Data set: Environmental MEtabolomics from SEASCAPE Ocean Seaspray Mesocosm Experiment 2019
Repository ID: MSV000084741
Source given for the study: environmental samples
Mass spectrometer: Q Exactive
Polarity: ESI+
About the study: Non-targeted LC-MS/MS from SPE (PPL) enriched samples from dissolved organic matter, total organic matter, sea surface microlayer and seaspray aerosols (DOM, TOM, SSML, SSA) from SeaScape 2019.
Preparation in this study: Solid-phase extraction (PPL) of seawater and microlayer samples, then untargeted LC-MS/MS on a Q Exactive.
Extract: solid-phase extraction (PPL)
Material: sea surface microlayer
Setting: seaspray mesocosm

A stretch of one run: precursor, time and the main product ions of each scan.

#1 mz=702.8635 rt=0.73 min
90.976 31
158.964 61
226.951 100

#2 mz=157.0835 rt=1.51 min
97.028 1
98.061 1
99.007 3
124.971 1
126.955 3
129.070 6
133.949 3
133.974 2
142.077 3
144.965 3
151.960 2
157.084 100

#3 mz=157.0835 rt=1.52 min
79.921 1
80.878 1
97.028 3
99.007 3
111.044 3
115.040 1
118.030 1
126.955 3
126.965 1
129.069 3
130.065 1
134.065 1
142.078 4
144.966 4
151.960 2
152.841 1
157.084 100

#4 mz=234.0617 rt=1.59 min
66.019 1
75.930 1
81.995 1
88.022 1
90.948 1
108.958 1
113.964 1
116.053 2
116.872 1
117.967 1
130.030 1
135.945 3
141.971 1
153.956 3
159.982 2
161.961 2
167.159 1
182.826 1
206.030 2
212.087 1
216.028 2
227.126 1
234.061 100

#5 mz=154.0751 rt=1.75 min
96.033 7
105.038 100
114.043 85
125.054 12
133.017 6
134.059 17
151.027 15
154.075 22

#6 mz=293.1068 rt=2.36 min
222.069 9
252.081 3
261.081 3
262.088 24
263.096 46
275.103 2
293.106 100

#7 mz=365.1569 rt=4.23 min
122.071 6
161.009 3
203.105 4
207.053 5
231.103 3
233.068 10
241.121 3
251.079 6
265.112 4
277.095 13
301.107 3
319.127 8
321.122 8
347.121 6
347.167 69
365.158 100

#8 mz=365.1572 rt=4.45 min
106.143 2
108.956 3
161.094 2
164.817 3
169.217 2
191.820 2
194.044 3
207.052 5
213.090 4
233.068 12
251.079 5
267.112 2
267.944 3
277.095 8
287.065 7
292.248 2
301.081 3
315.319 3
321.121 11
329.283 2
333.143 5
347.116 7
347.164 35
349.149 2
365.156 100

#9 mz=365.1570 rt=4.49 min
50.079 1
68.020 2
69.966 2
71.903 2
123.079 3
207.054 9
222.182 2
224.103 2
227.105 3
230.002 2
233.070 16
251.081 7
269.316 2
277.096 17
301.106 4
303.110 3
319.125 3
321.122 14
333.151 3
347.120 4
347.162 15
365.156 100

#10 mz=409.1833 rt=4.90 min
54.042 1
102.924 1
174.915 1
184.235 1
207.054 4
213.090 2
215.108 1
233.069 10
251.080 6
273.115 1
277.097 9
321.122 6
345.090 1
365.148 10
371.216 1
391.149 2
391.193 14
409.182 100

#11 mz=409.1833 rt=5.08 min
62.949 1
64.959 1
67.013 1
122.071 2
155.936 1
187.110 1
213.090 1
229.122 1
233.069 11
235.781 1
236.023 1
251.080 8
259.084 2
275.095 1
277.095 10
321.123 5
337.838 1
365.148 10
372.270 1
391.193 6
409.182 100

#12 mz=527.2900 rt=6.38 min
526.290 20
527.293 100

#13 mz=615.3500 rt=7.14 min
614.343 12
615.345 100

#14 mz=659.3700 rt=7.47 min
134.036 1
652.898 1
659.371 100

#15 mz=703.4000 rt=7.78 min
702.395 100
703.398 66

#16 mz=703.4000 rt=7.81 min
436.726 1
521.495 1
688.611 1
703.397 100

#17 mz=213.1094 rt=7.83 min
153.089 2
157.064 1
157.101 1
171.115 2
185.095 3
185.131 2
195.079 1
213.109 100

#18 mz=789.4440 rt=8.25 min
789.444 100

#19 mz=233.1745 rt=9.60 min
62.956 26
64.936 25
71.944 26
84.896 28
117.054 44
130.132 27
131.084 31
134.009 29
145.101 61
159.080 74
159.116 34
173.060 50
173.096 100
173.132 61
175.111 36
177.091 35
187.111 91
191.106 47
205.085 45
205.101 60
209.157 30
215.069 46
215.106 76
218.106 47

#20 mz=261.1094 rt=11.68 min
76.877 1
89.110 1
119.086 1
124.108 1
135.862 1
139.053 1
145.100 1
159.115 2
164.012 1
173.093 1
201.090 2
215.105 1
215.141 2
233.091 2
241.061 2
243.136 1
249.019 1
261.107 100

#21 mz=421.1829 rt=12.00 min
87.059 1
101.929 1
117.916 1
136.863 1
139.073 1
143.085 1
146.983 1
149.023 5
193.049 3
207.065 3
251.871 1
305.063 4
305.099 29
311.706 1
352.417 1
398.239 1
403.291 1
404.354 1
421.186 100

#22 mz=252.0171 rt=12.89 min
57.081 9
64.079 13
83.102 10
132.929 8
138.907 9
154.862 10
165.985 9
168.883 9
229.001 100
230.997 10
238.258 10
247.011 29

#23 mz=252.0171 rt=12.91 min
60.896 23
69.008 27
111.843 24
112.895 25
114.143 27
147.920 28
160.819 23
196.220 29
219.191 27
229.001 100
232.745 27

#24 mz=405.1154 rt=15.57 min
51.934 5
62.053 5
73.064 9
149.022 9
160.864 5
167.066 16
261.036 9
289.140 8
292.707 5
306.221 5
390.337 5
405.115 100

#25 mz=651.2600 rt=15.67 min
122.070 4
336.120 75
337.123 100
338.125 70

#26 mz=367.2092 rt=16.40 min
67.001 5
73.889 5
81.104 4
82.081 5
95.118 5
101.860 5
118.115 6
119.889 5
123.117 5
125.872 8
181.925 4
187.016 5
268.258 6
270.875 5
292.927 4
327.037 5
333.078 6
357.037 5
367.207 100

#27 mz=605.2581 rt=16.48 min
69.070 7
139.000 12
149.023 89
157.083 13
189.054 23
193.049 37
199.076 6
207.064 18
217.086 33
225.073 10
237.074 6
253.107 8
255.084 100
261.113 7
279.120 6
293.137 8
295.118 7
305.100 7
323.147 18
341.065 21
353.157 23
373.164 11
385.089 14
391.172 37
403.173 25
427.136 8
489.173 55
605.257 38

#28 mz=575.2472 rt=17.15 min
54.913 4
119.881 5
139.000 10
149.023 9
175.201 4
216.121 5
217.086 8
225.073 100
246.741 5
310.804 5
323.146 56
332.979 5
344.878 5
344.922 5
351.144 13
354.351 6
373.161 38
377.272 8
391.134 12
391.174 15
406.379 4
430.295 5
457.017 5
459.160 8
489.182 26
502.732 5
546.736 5
575.250 78

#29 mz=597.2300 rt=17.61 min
54.919 7
74.974 6
78.988 6
86.936 7
93.985 7
126.150 8
130.050 7
134.995 6
149.022 8
184.072 10
207.064 13
220.952 6
253.041 6
285.086 8
293.137 12
348.280 6
360.823 6
373.157 6
481.146 57
491.538 6
539.184 13
597.229 100

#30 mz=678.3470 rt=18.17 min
67.044 5
100.128 5
134.967 5
149.023 100
169.942 6
181.205 5
181.866 5
185.013 6
189.054 31
207.065 64
217.086 10
235.098 6
247.096 11
253.105 26
293.138 71
323.148 38
355.080 21
383.112 14
401.120 6
406.833 6
441.153 20
494.100 6

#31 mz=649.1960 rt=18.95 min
139.072 14
155.067 11
213.111 4
255.157 4
271.150 9
371.241 4
387.235 9
429.280 19
485.306 6
487.323 100
649.198 11

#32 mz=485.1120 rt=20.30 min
69.054 4
118.027 5
123.956 5
168.146 4
172.920 5
182.025 5
209.802 5
273.131 5
304.206 4
339.801 5
439.469 5
485.112 100

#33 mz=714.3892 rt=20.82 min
83.049 15
181.026 37
189.030 9
227.046 9
241.061 5
245.093 10
283.109 18
297.123 4
313.120 53
369.182 100
557.207 18
613.269 9

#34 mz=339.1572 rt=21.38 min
142.938 100
160.949 5
339.154 23

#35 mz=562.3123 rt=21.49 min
61.006 5
61.075 5
98.096 39
110.973 5
111.870 6
121.000 7
125.873 5
149.133 22
167.141 17
196.073 48
196.169 56
213.144 6
231.159 23
269.174 100
281.292 16
285.953 5
294.144 9
312.212 10
363.959 6
372.380 6
380.014 5
390.297 9
458.117 5
464.238 12
464.334 6
482.344 18

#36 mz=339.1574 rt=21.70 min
142.938 100
339.159 22

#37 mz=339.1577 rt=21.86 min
142.938 100
182.177 4
339.159 22

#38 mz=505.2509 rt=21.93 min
154.992 100
178.950 44
196.962 5
311.293 20

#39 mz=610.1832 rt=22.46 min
73.046 8
91.057 97
114.073 6
149.045 18
152.023 4
167.055 51
221.083 15
225.042 11
228.072 4
239.095 80
268.978 23
281.049 10
283.028 7
284.982 4
285.009 100
286.989 13
299.061 85
303.021 40
344.976 22
355.070 56
359.029 7
373.080 7
398.388 5
415.033 5
418.994 36
444.518 4
564.933 4
592.263 4

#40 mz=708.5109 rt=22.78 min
383.138 6
439.203 35
495.265 100
551.325 17

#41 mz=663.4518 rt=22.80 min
327.077 5
383.140 27
439.203 77
495.265 100
551.327 6

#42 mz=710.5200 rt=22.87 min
385.144 6
439.200 8
440.204 32
441.208 29
495.265 15
496.269 84
497.271 100
552.332 13
553.332 14

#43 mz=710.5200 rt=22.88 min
140.963 4
265.331 6
301.321 4
384.136 7
385.147 4
428.495 6
439.196 6
440.207 33
441.210 30
495.263 17
496.269 83
497.271 100
516.350 4
552.327 14
553.337 26
561.282 4

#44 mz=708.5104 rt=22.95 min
227.200 100
328.081 4
439.204 17
495.265 39
539.664 5
551.330 7

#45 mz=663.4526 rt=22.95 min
383.140 27
439.202 77
495.265 100
551.327 8

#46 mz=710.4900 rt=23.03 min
58.900 4
80.975 5
90.971 5
90.981 5
93.915 5
160.973 6
246.761 5
293.827 5
383.139 10
419.788 5
423.172 21
439.202 28
440.202 10
441.181 11
479.233 91
495.262 20
496.268 21
497.239 60
517.591 5
535.294 100
553.311 15
591.359 91
647.422 76
680.586 5

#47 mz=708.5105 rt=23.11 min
232.006 4
329.084 7
383.141 7
439.202 28
495.265 100
551.323 23
608.934 4

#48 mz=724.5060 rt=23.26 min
119.099 4
163.877 5
273.217 5
297.153 4
302.000 6
374.368 4
383.140 14
437.185 21
439.202 41
455.197 12
490.456 4
493.250 76
495.265 39
511.260 79
549.312 100
565.448 4
567.318 19
571.914 5
605.372 34
638.820 5
687.751 7

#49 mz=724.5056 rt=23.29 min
383.142 16
437.186 10
439.203 52
455.198 20
493.249 31
495.265 36
511.260 100
529.266 6
549.314 21
567.323 23
605.375 10

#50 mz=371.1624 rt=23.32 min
51.919 2
61.899 2
61.980 2
107.072 2
123.155 3
137.071 2
211.943 2
220.881 2
326.879 2
371.163 100

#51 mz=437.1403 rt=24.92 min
116.972 12
189.021 11
191.036 49
193.016 10
203.037 10
205.052 23
207.031 36
208.040 14
217.052 15
218.060 18
219.068 36
231.069 20
232.076 68
233.083 100
245.086 11
246.091 74
247.099 19
249.078 15
260.107 9
273.116 18
274.122 20
286.992 11
311.152 10
313.040 10
334.168 50
409.119 17
414.124 29
432.135 55

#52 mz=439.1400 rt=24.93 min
118.967 13
192.010 11
193.032 51
195.011 13
207.046 27
209.026 40
210.035 18
219.048 16
220.056 19
221.063 54
232.074 11
233.061 25
233.081 17
234.071 88
235.078 100
247.078 13
248.086 82
249.095 17
251.074 18
275.110 21
276.118 20
288.983 12
313.018 16
315.037 15
336.163 54
411.114 22
416.119 36
434.130 70

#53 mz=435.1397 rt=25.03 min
91.054 5
145.101 4
267.084 6
269.099 4
285.094 6
351.070 6
367.068 9
369.081 36
379.089 5
389.107 34
392.099 6
407.118 100
412.124 36
430.134 16
